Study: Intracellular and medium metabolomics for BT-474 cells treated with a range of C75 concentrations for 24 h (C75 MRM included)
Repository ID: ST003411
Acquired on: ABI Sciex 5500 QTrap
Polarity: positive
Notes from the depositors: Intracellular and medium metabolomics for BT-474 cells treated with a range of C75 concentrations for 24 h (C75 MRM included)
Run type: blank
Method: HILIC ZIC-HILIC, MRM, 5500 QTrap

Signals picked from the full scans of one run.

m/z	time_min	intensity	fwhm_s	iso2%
69.070	3.75	2.6e3	4	-
86.096	4.43	6.5e3	34	-
69.070	4.46	3.3e3	12	-
122.027	6.04	3.6e6	146	-
76.039	6.73	4.1e4	74	-
90.055	6.99	6.0e4	121	-
60.080	10.52	3.2e3	120	-
